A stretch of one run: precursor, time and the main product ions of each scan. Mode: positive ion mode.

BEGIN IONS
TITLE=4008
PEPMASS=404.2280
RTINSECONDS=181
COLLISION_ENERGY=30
399.9603 381
284.2667 430
123.0806 525
88.1120 999
74.0962 376
END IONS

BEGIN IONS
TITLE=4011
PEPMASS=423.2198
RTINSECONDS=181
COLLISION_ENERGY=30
98.1627 999
79.1006 982
65.0746 846
END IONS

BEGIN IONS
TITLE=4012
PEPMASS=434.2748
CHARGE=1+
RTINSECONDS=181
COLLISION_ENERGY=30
382.3107 493
155.3557 414
101.3187 404
99.0438 387
88.1119 999
78.2246 393
63.5566 392
END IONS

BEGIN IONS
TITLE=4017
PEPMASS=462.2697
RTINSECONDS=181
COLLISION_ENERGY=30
187.7877 476
113.0601 641
102.1277 757
99.0446 595
97.0648 527
88.1121 999
END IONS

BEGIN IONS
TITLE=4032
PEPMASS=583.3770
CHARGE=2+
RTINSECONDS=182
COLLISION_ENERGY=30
868.5516 221
583.3775 999
533.3294 133
485.2845 125
476.8193 154
476.3178 383
432.7841 158
375.7668 320
334.7271 220
325.7229 142
216.1229 661
202.1070 181
184.1694 209
123.1167 264
END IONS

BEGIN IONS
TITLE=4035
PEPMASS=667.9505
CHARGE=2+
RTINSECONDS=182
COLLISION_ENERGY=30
1152.7340 67
1151.7222 95
868.5546 131
667.9514 999
618.4074 92
617.9043 198
517.8586 169
517.3552 338
476.8184 80
476.3174 152
385.2702 88
375.7667 109
202.1078 85
184.1694 340
END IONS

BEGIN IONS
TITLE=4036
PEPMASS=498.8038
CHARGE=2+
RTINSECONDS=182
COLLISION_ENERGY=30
700.4127 110
699.4077 380
498.8023 579
485.2862 169
392.2456 298
391.7437 598
298.2027 86
291.1932 179
284.6827 240
284.1864 144
216.1227 999
202.1077 259
159.0653 109
123.1167 403
END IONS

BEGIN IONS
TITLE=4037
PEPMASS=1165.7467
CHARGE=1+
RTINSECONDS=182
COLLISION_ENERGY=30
1165.7460 999
864.5543 97
782.4754 107
581.3805 89
499.2986 125
467.3474 67
385.2697 119
367.2610 83
298.2028 130
285.1812 133
216.1228 236
184.1693 367
166.1594 131
123.1168 74
END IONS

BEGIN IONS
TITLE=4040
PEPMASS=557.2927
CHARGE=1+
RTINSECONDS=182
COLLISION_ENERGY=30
133.0647 60
120.0889 20
119.0853 999
END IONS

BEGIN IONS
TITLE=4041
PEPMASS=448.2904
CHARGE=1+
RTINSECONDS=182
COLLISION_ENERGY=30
190.1288 255
97.0646 237
88.1120 999
85.0465 233
END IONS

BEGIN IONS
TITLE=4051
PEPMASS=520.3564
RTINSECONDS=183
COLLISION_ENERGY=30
434.6643 644
363.1727 921
216.9607 458
102.0551 999
END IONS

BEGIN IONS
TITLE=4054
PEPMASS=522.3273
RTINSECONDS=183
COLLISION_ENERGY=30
185.0765 12
184.0731 999
86.0962 21
END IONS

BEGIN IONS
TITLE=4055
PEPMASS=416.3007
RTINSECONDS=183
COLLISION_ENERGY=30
378.2728 412
234.8055 298
178.8816 293
169.9546 319
120.0887 358
119.0854 600
107.9513 315
97.0645 341
88.1119 999
69.8957 310
END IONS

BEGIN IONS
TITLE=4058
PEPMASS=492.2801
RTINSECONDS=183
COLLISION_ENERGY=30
476.6797 128
419.2347 369
363.1724 999
351.2913 118
316.3038 102
307.1114 326
165.7973 105
77.9190 92
59.0603 150
END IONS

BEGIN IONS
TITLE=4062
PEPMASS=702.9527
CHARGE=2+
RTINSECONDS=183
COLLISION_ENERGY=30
1107.6997 149
702.9534 639
636.9357 90
541.3517 107
495.3416 86
485.2887 89
454.3040 87
341.2444 103
312.7143 230
298.2010 175
216.1229 234
202.1072 173
184.0732 999
166.1586 144
END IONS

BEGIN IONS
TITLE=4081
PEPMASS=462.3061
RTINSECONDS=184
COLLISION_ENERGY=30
270.7744 387
263.1362 476
97.0645 430
88.1117 999
65.0792 510
59.0604 799
END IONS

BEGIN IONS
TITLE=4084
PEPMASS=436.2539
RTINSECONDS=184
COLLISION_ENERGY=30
433.5480 715
424.6583 730
299.5818 659
180.7116 784
165.2405 716
161.1932 722
99.0439 999
83.1626 747
END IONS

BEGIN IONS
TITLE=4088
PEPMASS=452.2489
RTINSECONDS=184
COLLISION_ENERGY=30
313.3004 735
239.1482 859
102.0223 685
89.0597 999
77.9965 824
65.0734 662
END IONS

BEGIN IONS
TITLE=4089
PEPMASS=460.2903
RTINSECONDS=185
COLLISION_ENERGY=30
123.0806 334
119.0856 999
115.3907 186
88.1121 451
69.4650 189
59.4582 247
END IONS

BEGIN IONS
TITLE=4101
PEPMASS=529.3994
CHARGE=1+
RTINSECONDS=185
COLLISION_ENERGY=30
529.3972 17
511.3897 13
185.0769 18
184.0731 999
124.9995 13
104.1070 18
88.1120 12
86.0965 18
END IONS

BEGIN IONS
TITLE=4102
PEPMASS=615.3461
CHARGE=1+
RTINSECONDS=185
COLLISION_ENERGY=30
508.2030 246
461.4294 301
385.8712 235
133.0862 999
89.0597 911
END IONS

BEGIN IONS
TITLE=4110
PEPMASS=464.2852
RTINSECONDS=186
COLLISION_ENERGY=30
113.0601 638
102.1272 605
100.1098 561
88.1121 999
57.9760 592
END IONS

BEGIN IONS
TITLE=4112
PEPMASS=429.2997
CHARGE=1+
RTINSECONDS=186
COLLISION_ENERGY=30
411.2924 440
384.9560 433
383.2964 574
351.2680 655
291.8793 422
226.7891 379
88.1121 999
59.0604 723
END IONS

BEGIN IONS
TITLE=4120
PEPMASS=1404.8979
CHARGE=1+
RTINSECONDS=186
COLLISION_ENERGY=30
1404.9102 999
1272.8478 143
989.6796 200
706.5013 302
699.6756 101
635.8770 110
607.9650 102
581.3817 294
341.2441 114
298.2022 375
216.1222 163
166.1593 551
159.9550 103
END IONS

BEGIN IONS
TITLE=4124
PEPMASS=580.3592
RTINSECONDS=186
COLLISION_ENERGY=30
580.3633 30
184.0732 999
109.9387 35
86.0960 48
END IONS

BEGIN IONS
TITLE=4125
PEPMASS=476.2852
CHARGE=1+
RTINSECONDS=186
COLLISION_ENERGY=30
320.9811 793
313.9814 732
278.1383 740
238.0935 807
233.1337 809
188.9113 707
152.9206 784
108.0533 914
97.0644 823
95.0710 735
88.1121 999
END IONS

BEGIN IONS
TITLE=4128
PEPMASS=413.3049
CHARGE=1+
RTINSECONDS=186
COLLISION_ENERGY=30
413.3092 999
265.7027 508
109.1874 488
61.3635 462
END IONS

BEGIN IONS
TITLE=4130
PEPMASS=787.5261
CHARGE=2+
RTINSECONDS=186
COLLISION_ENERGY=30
1151.7393 170
787.5292 999
637.4418 117
636.9366 154
618.4077 107
617.9081 156
517.3627 146
476.3191 160
341.2451 195
285.1821 97
202.1074 99
185.0766 94
184.1697 147
184.0732 674
END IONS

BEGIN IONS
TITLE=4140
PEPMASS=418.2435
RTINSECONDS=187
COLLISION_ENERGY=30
243.0018 873
124.7593 730
104.7774 718
100.8061 724
88.1118 999
74.5914 786
74.0965 948
END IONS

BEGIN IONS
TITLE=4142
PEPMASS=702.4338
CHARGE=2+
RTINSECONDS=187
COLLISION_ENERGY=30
1107.7133 56
702.4322 128
636.9354 64
581.3819 45
574.3749 54
541.3466 52
495.3437 46
341.2443 70
312.7143 128
298.2027 48
216.1227 137
202.1077 98
184.0732 999
166.1592 45
END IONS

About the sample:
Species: Caenorhabditis elegans
MS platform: Thermo Orbitrap ID-X Tribrid
Time: day 1 adult
Medium: NGM plates with OP50, 51 mM NaCl
Method: positive mode lipidomics, C18
Material: whole worms (day 1 adults)
Genotype: osm-8(dr170) mutant
This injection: sample source: C.Elegans tissue
Project: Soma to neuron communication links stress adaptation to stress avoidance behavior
